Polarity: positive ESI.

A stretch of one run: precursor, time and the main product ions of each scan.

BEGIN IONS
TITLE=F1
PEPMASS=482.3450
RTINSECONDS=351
81.0772 34
95.0856 40
101.0725 45
108.0844 93
117.0911 93
131.0896 48
143.0848 42
147.0473 43
154.0514 38
156.0936 34
157.1257 36
159.1191 38
166.1304 36
175.1326 100
177.0927 55
184.0736 68
207.1728 38
210.1507 35
219.1818 39
225.0384 42
233.0722 36
258.9950 42
261.0851 38
266.0791 39
277.1998 47
382.3174 44
415.1787 70
433.1910 90
452.1600 39
457.1693 55
470.1473 38
476.1798 36
479.2986 49
480.2227 56
480.3286 49
480.8358 39
END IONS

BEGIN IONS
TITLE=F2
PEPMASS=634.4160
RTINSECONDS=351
142.0868 20
143.0899 4
154.0876 36
155.0900 3
172.0954 8
293.2086 3
424.3408 8
425.3388 4
436.3425 9
454.3531 100
455.3542 28
456.3597 5
472.3674 23
473.3720 11
474.3788 3
556.4409 4
616.4067 16
617.4108 4
END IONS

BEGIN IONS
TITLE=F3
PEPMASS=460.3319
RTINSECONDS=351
99.0810 15
108.0836 14
115.0715 14
117.0875 23
137.0687 15
137.1062 32
147.1158 13
157.1049 10
175.1338 42
197.1291 11
204.1599 14
208.1328 11
209.1974 10
222.9715 17
226.1671 13
256.2257 10
258.9798 16
301.2223 12
379.1588 30
397.1734 37
398.1814 16
399.1683 12
413.2842 14
415.1833 74
416.1803 21
423.3287 12
433.1921 100
434.1987 20
451.2039 31
456.2095 22
457.2736 15
457.3053 18
457.3386 26
457.7981 17
458.2764 14
458.3715 12
END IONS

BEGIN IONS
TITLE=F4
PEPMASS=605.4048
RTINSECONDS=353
81.0668 3
159.0785 3
171.1183 6
183.1170 5
201.1653 3
217.0948 4
223.1264 3
227.1242 8
229.1514 5
241.1984 4
249.1441 3
268.1762 5
272.1394 3
365.3217 9
378.9557 3
379.3317 4
402.1153 3
407.3252 5
408.3293 4
425.3419 100
426.3414 27
427.3049 5
427.3455 5
433.1972 3
434.3068 3
435.2773 15
435.7801 9
443.3077 3
467.2732 3
551.7401 3
589.3370 4
589.3964 4
602.3719 4
603.3435 5
603.3866 6
605.4078 93
END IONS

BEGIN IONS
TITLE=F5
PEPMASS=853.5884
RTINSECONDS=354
117.0883 2
118.0929 1
125.0582 1
175.1337 1
183.1108 1
184.0732 1
234.1790 1
303.1643 1
309.1258 1
324.1933 1
337.2444 1
396.2124 1
435.2871 1
454.2492 1
510.3331 1
511.2987 1
672.9036 1
679.4142 1
772.4948 1
804.4068 1
827.4762 1
834.5292 1
836.2459 1
838.1983 1
849.5693 1
849.6348 4
850.4225 1
850.6251 3
851.1458 1
851.4506 1
851.5091 1
851.5879 1
853.5901 100
END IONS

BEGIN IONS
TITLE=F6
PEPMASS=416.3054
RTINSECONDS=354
81.0667 6
87.0352 7
99.0780 8
101.0940 9
108.0838 37
109.0694 6
115.0818 8
117.0892 100
118.0962 10
121.1002 6
135.0993 6
139.1448 6
166.1302 6
175.1313 64
176.1345 9
188.1519 6
217.1166 7
229.1561 6
231.2222 6
233.1726 18
241.1272 9
259.0035 7
265.7169 7
273.2194 6
278.1345 7
291.2256 7
292.2275 8
303.1698 7
330.6951 6
340.6574 11
363.3218 6
371.2912 6
399.2994 7
407.7052 6
412.8875 6
416.3092 14
END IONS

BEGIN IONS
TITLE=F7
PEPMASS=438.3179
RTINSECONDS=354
89.0572 12
98.9818 12
108.0843 58
117.0903 100
123.0435 15
130.1003 12
132.0904 12
137.1045 36
141.1596 12
146.1109 29
148.0362 16
173.1223 12
174.1357 15
175.1318 31
176.1262 13
181.1003 16
189.1394 25
190.1374 13
204.1509 13
223.1025 13
226.1710 21
233.1410 13
233.1772 13
239.1197 15
239.1625 12
268.2274 12
408.2981 12
413.1449 18
415.1858 33
423.3319 13
424.1964 18
428.7935 22
431.1577 17
433.1831 13
435.7852 12
436.7643 15
END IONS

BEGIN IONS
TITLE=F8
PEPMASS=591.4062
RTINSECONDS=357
80.0522 3
81.0674 2
93.0677 2
95.0811 3
123.0377 2
141.1621 4
144.0730 2
150.1392 4
153.0935 4
155.0977 2
167.1063 4
168.1012 3
171.1166 2
199.2086 3
221.1361 6
276.1703 2
307.2198 2
354.2234 2
373.2563 2
409.3438 4
417.2290 2
450.2184 2
458.3950 3
471.3990 2
483.7774 2
512.3488 3
535.2793 2
543.6650 2
545.2324 2
572.8729 2
573.3517 3
580.2497 2
588.4069 5
589.3774 4
589.4188 4
591.4084 100
END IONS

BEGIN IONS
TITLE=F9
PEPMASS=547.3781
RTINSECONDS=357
85.1019 4
89.0584 13
97.0602 3
97.1041 3
99.1152 5
106.0488 12
133.0844 7
139.1122 3
141.1593 3
145.0548 3
145.0997 3
197.1371 3
202.1522 3
213.1115 3
214.1186 3
223.2059 3
227.1334 3
243.1486 3
342.3063 5
357.2332 4
370.2967 4
371.2433 7
383.2086 6
388.3072 28
389.3062 9
401.2157 6
439.7546 6
459.2825 3
488.3352 2
515.3440 3
527.3150 4
537.5570 3
544.4246 4
545.3479 10
545.3906 11
547.3818 100
END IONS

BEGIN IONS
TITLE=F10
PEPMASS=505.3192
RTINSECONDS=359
85.0995 4
89.0611 6
133.0839 7
141.1642 7
166.0917 4
397.1745 4
415.1801 11
416.1872 5
433.1924 8
434.2020 4
438.2012 4
456.2022 4
502.3086 8
502.8094 5
503.3561 100
505.3147 77
END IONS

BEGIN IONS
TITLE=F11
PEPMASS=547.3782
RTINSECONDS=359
89.0572 4
99.1126 2
102.0676 2
106.0473 2
125.0969 3
133.0836 4
139.0764 2
141.1609 2
157.0817 3
184.0688 2
211.0641 2
213.1119 2
227.1244 5
239.1360 2
254.1424 2
296.1791 2
299.2373 2
357.2242 7
357.2845 2
371.2477 5
372.2358 2
377.6815 3
383.2133 3
383.4154 2
388.3105 6
401.2169 5
429.2502 2
451.7696 2
468.2729 2
468.7822 2
527.3325 5
544.3909 2
545.2692 2
545.3652 5
545.4052 7
547.3813 100
END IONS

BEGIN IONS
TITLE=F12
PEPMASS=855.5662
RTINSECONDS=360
89.0601 1
133.0852 1
171.1023 1
184.0736 1
233.0642 1
471.2291 1
471.3438 1
517.3078 1
637.4082 1
753.3829 1
851.6085 5
852.5211 1
852.6106 4
853.4393 1
853.5876 19
855.5667 100
END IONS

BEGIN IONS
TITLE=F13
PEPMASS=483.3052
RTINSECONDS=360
85.0989 11
89.0565 10
99.1136 5
107.0864 4
115.0752 2
133.0851 11
141.1655 4
143.1659 2
155.0836 2
166.0952 3
177.1113 2
187.1216 3
188.1021 10
189.1104 3
191.1503 2
201.1538 2
232.1296 4
239.1463 4
240.1067 3
247.1889 2
277.0891 4
283.1756 2
339.2859 3
341.2144 2
355.2317 2
373.2116 7
373.7174 5
374.1785 3
413.0078 3
447.2369 2
472.1980 2
480.2969 19
480.7977 13
481.2592 4
481.2987 9
483.3048 100
END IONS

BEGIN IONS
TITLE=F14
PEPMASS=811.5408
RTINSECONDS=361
133.0822 1
175.0957 1
184.0727 1
511.3361 1
539.3348 1
790.5677 1
807.5298 1
807.5913 4
808.4678 1
808.5909 3
809.3916 1
809.5143 1
809.5928 1
811.5402 100
END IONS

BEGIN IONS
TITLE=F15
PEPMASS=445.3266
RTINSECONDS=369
81.0690 4
87.0439 4
108.0847 6
115.0734 3
117.0894 22
137.1089 3
166.1271 3
175.1334 25
233.1760 7
369.3013 4
425.3370 6
427.3011 4
443.2972 100
443.3511 6
END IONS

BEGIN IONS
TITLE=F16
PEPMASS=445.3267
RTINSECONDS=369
79.0515 4
81.0644 4
86.0667 4
87.0419 19
99.0799 11
108.0540 4
108.0861 15
117.0898 100
118.0924 5
121.1045 6
125.1303 4
133.0842 5
137.1054 28
151.1169 7
166.1308 8
171.1330 5
175.1318 61
204.1543 7
213.1617 7
233.1699 19
245.1544 6
265.2552 5
285.1883 5
291.2220 9
314.0185 4
349.2500 7
369.2369 5
369.2962 21
423.2980 4
425.3001 4
426.3260 7
427.3252 8
442.3215 6
443.2344 4
443.2979 63
443.3847 8
END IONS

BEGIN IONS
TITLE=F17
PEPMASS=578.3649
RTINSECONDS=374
85.1021 4
89.0581 10
99.1157 5
117.0909 4
127.1421 2
133.0837 5
137.1007 2
141.1644 10
166.0933 3
175.1387 3
176.9903 2
177.1154 5
179.1177 2
195.0651 2
205.0200 2
275.1257 3
284.1609 2
340.1699 2
387.2602 2
405.2259 3
405.9071 3
496.4295 5
501.3738 29
502.4072 4
540.2779 3
546.2861 3
553.3367 3
569.0295 3
575.3766 15
575.8594 7
575.8892 12
576.3235 2
576.3867 11
578.3659 100
END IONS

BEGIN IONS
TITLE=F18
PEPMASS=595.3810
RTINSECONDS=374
99.0788 1
117.0899 2
121.1016 1
133.0885 2
141.1609 2
157.1036 1
171.0677 2
175.1350 2
189.0479 2
199.0993 2
233.0694 1
237.1503 1
243.1128 1
244.1568 1
276.1544 2
298.1720 1
299.1400 1
315.2274 1
316.7258 1
319.2449 1
399.2372 1
412.3598 1
413.3396 1
433.3661 1
457.3484 1
473.2954 1
509.2884 1
550.3032 1
572.8245 1
574.5598 1
578.3312 1
592.3534 2
592.4283 3
593.3400 5
593.4230 2
595.3813 100
END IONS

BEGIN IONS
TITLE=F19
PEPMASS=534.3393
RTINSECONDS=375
85.0988 5
86.1023 1
87.0456 2
89.0577 8
99.1150 3
117.0882 2
133.0852 7
141.1651 10
142.1673 2
144.0782 1
166.0912 3
175.0988 2
177.1118 4
188.1047 3
199.2090 1
210.1145 3
221.1352 2
232.1314 2
272.1990 1
294.2101 1
298.1703 2
332.1835 1
395.7299 1
397.2400 2
406.2484 1
435.3892 1
436.3714 1
452.3948 1
457.3492 14
458.3571 2
523.8566 1
531.3325 8
531.8494 5
532.3082 2
532.3611 5
534.3374 100
END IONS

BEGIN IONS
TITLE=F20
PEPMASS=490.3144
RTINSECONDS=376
83.0841 3
85.0989 8
89.0582 8
90.0633 1
99.1168 2
102.0682 1
117.0893 3
124.0782 2
133.0873 7
141.1613 3
142.1698 1
159.0819 1
166.0928 3
173.0960 1
177.0873 1
177.1167 3
188.1027 2
189.0480 2
199.1249 2
199.2064 4
235.1646 1
265.1625 2
351.2045 1
391.3491 1
409.7441 2
411.3089 1
413.3232 6
429.3308 1
435.3281 1
469.3281 2
479.3163 1
487.3124 8
487.8070 5
488.3165 6
488.8139 2
490.3105 100
END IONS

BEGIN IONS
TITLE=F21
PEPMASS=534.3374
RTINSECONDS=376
85.1002 7
89.0585 20
103.0349 2
109.1126 3
115.0773 4
131.0701 2
133.0840 10
141.1624 9
166.0912 2
177.1153 6
199.1274 5
199.2058 3
221.1384 3
232.1269 5
250.1832 2
257.2524 3
374.1987 2
416.2082 2
435.3477 3
439.2567 2
453.7481 3
457.3481 17
458.3489 4
462.0747 2
468.1880 3
471.0163 2
487.0516 2
495.2484 3
495.3110 4
513.2759 3
531.3360 9
531.8391 14
532.3036 2
532.3725 12
532.6489 4
534.3368 100
END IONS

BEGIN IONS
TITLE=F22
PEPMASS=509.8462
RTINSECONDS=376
85.0999 6
133.0867 4
141.1633 5
177.1118 4
373.2066 4
507.3290 100
508.3310 31
END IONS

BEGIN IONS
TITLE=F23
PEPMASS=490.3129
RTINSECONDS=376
83.0862 1
85.0988 4
87.0406 2
89.0580 7
99.1172 4
112.1205 1
115.0764 1
117.0890 2
133.0854 5
141.1623 3
155.1025 1
166.0917 1
175.0954 1
177.1120 4
178.1143 2
199.2025 2
232.1199 1
233.0658 1
247.1604 1
250.1813 1
272.1907 1
351.2013 2
391.3466 2
409.2394 2
413.3230 5
427.3006 1
455.3574 1
470.2947 1
471.3128 1
473.3620 1
487.2464 2
487.3050 12
487.8117 5
488.3144 7
490.3105 100
END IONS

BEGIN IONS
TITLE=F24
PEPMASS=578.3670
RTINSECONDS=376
89.0572 6
124.0767 1
133.0856 6
166.0906 2
175.0992 2
177.1120 4
188.1055 1
199.1293 3
210.1151 3
221.1418 2
232.1276 2
254.1450 2
257.2480 2
276.1527 1
289.1635 1
316.2294 2
316.7238 2
333.1843 2
338.7472 1
377.2240 2
483.7890 1
501.3805 7
502.3758 1
567.3729 3
567.8735 6
568.3766 2
575.3608 11
575.4127 2
575.8854 11
576.2927 1
576.3839 8
578.3626 100
END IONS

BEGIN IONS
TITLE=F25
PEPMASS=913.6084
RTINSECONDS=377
89.0592 1
147.0811 1
363.1881 1
364.1279 1
401.2308 1
405.2289 1
433.2517 1
465.2943 1
471.2329 1
472.2328 1
487.2990 1
509.2410 1
515.2695 1
575.3701 1
636.3930 1
736.2448 1
909.6226 10
910.5181 1
910.6142 9
911.5195 1
911.6286 9
913.6095 100
END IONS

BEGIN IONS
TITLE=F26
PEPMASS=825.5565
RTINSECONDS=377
184.0739 1
821.6027 4
822.6180 2
823.4596 1
823.5438 2
823.5950 1
825.5566 100
END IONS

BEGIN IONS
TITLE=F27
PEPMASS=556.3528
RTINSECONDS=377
85.0994 2
89.0580 10
99.1129 2
117.0901 3
133.0863 11
134.0869 2
138.0314 2
144.0783 3
155.1034 2
177.1105 7
188.1068 3
199.1225 1
213.2223 1
221.1403 3
232.1320 4
243.1530 1
283.1728 2
294.2108 2
294.7139 2
316.2344 1
333.1926 2
375.1984 2
461.2643 2
461.7705 2
539.4054 2
545.3656 5
545.8599 5
546.3672 2
553.2722 2
553.3404 10
553.8644 7
554.2753 2
554.3722 8
556.3510 100
END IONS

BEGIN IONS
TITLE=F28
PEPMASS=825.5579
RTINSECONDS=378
89.0584 1
133.0845 1
184.0735 1
821.6044 2
822.5259 1
822.6078 2
823.4523 2
823.5423 1
823.5982 1
825.5565 100
END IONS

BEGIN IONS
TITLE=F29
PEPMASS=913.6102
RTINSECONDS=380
89.0574 1
133.0876 1
909.6217 8
910.6177 6
911.6277 3
913.6102 100
END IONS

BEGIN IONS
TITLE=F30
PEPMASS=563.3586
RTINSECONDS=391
80.0532 3
89.0546 3
133.0862 3
141.1633 5
161.0648 2
301.2164 3
395.2160 3
560.3487 4
560.8753 6
561.2667 3
561.3965 72
563.3578 100
END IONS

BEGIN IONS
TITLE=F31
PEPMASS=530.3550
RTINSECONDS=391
85.0995 82
89.0582 91
90.0659 20
97.0981 20
99.1187 23
115.0730 26
117.0864 39
133.0856 62
141.1621 100
157.1022 19
166.0909 21
167.0770 22
177.1191 26
189.1053 22
210.1171 31
215.1270 23
222.1180 19
232.1295 22
234.0655 19
245.0674 24
279.1984 60
287.0163 19
288.1745 20
370.7187 20
461.2748 20
461.3045 20
473.3379 53
474.3461 35
485.3363 21
492.2713 27
505.3087 37
527.3182 75
527.4087 38
528.3387 37
528.6603 20
530.3584 20
END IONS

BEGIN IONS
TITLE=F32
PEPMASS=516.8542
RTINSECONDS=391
85.0992 100
89.0570 50
97.0703 20
117.0903 95
133.0862 73
141.1626 85
144.0769 44
148.0955 20
171.1120 18
175.0919 18
177.1134 24
186.0996 26
188.1198 18
199.1247 18
199.2043 32
221.1379 24
239.2435 23
267.2670 30
305.1061 18
315.1542 18
351.2123 20
376.8477 24
381.2221 26
458.3376 24
479.3169 21
491.7753 30
508.7771 23
514.3468 46
515.3497 97
END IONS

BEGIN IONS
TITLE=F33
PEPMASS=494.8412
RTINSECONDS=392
85.1002 79
89.0573 100
115.0771 44
117.0901 36
133.0866 90
141.1670 96
155.1008 40
161.1203 26
166.0920 29
173.1271 26
175.1363 27
177.1121 34
185.1174 30
195.1043 27
199.1217 30
199.2056 56
221.1383 39
257.2479 26
301.2120 32
301.6915 21
329.1832 22
385.2204 21
413.0613 22
458.3698 25
479.3120 23
492.3136 57
492.8302 29
493.3313 56
END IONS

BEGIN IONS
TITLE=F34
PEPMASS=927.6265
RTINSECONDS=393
133.0897 1
141.1655 1
239.1735 1
285.2197 1
351.2622 1
383.3386 1
441.3575 1
451.3151 1
528.3118 1
632.4075 1
792.0059 1
798.9858 1
923.5324 1
923.6301 4
924.6251 3
924.6713 2
925.6180 4
927.6248 100
END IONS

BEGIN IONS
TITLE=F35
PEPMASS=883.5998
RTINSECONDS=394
879.6170 2
880.5184 1
880.6406 3
881.6144 2
883.6000 100
END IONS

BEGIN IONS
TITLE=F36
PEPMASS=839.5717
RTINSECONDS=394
133.0840 1
184.0748 1
835.5296 1
835.6160 2
836.6104 2
837.4648 1
837.5709 1
839.5731 100
END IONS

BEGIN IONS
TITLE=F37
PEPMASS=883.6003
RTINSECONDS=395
81.0674 1
85.0640 1
89.0568 1
195.0995 1
225.0782 1
285.1658 1
295.2401 1
319.1193 1
321.2392 1
397.3017 1
401.2664 1
427.2486 1
432.3056 1
465.3329 1
473.2794 1
509.2473 1
526.2986 1
599.6833 1
627.3413 1
640.3898 1
731.4565 1
795.5499 1
816.9456 1
821.5073 1
866.5329 1
879.3937 1
879.4805 1
879.5869 3
879.6543 3
880.5312 1
880.6226 3
880.7245 1
881.5048 1
881.5828 1
881.6176 2
883.5999 100
END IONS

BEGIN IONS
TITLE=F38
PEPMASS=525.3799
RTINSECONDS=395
81.0662 9
87.0412 12
99.0765 17
101.0946 21
103.0761 8
108.0848 78
115.0760 17
117.0904 100
118.0929 8
130.0976 23
133.0886 9
137.1027 23
157.1194 14
159.1190 18
166.1278 15
175.1308 73
186.1277 12
188.1503 8
191.0867 8
197.1469 19
204.1591 14
206.1393 10
233.1791 14
255.2078 8
261.2234 8
265.2180 8
267.0730 8
399.2232 10
483.1827 8
503.8273 8
509.3380 8
511.4075 11
522.3174 16
522.3497 12
522.8461 15
523.3347 28
END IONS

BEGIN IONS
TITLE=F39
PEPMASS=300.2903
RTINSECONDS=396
81.0663 7
83.0473 4
95.0834 7
109.1020 8
115.1067 3
139.1457 4
151.1107 4
154.9881 10
158.1046 3
158.9982 4
159.0854 3
179.1450 3
186.1334 3
193.1534 3
198.0634 5
205.2019 3
206.0889 3
207.1762 4
239.2373 3
253.1803 4
253.2471 6
256.2663 3
261.1216 4
261.1486 3
263.2333 8
265.2667 5
267.1655 3
276.1341 4
278.0567 3
281.2250 3
282.2820 13
283.2655 10
291.1740 4
298.3408 3
300.2916 100
END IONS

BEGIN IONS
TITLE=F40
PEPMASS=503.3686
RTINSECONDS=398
79.0654 6
87.0429 22
99.0789 27
100.0831 7
101.0954 18
108.0858 99
109.0885 8
115.0766 9
117.0897 75
119.0843 6
133.0951 6
137.1065 83
146.1127 14
151.1068 5
157.1249 14
160.0840 5
163.1624 5
166.1293 31
173.1219 7
175.1328 99
176.1334 7
177.1318 6
187.1488 6
213.1098 5
219.0633 6
233.1751 44
251.1822 6
262.1934 7
291.7282 9
348.2068 6
367.2795 9
407.2961 6
443.3287 7
483.3540 9
501.3386 100
501.8214 7
END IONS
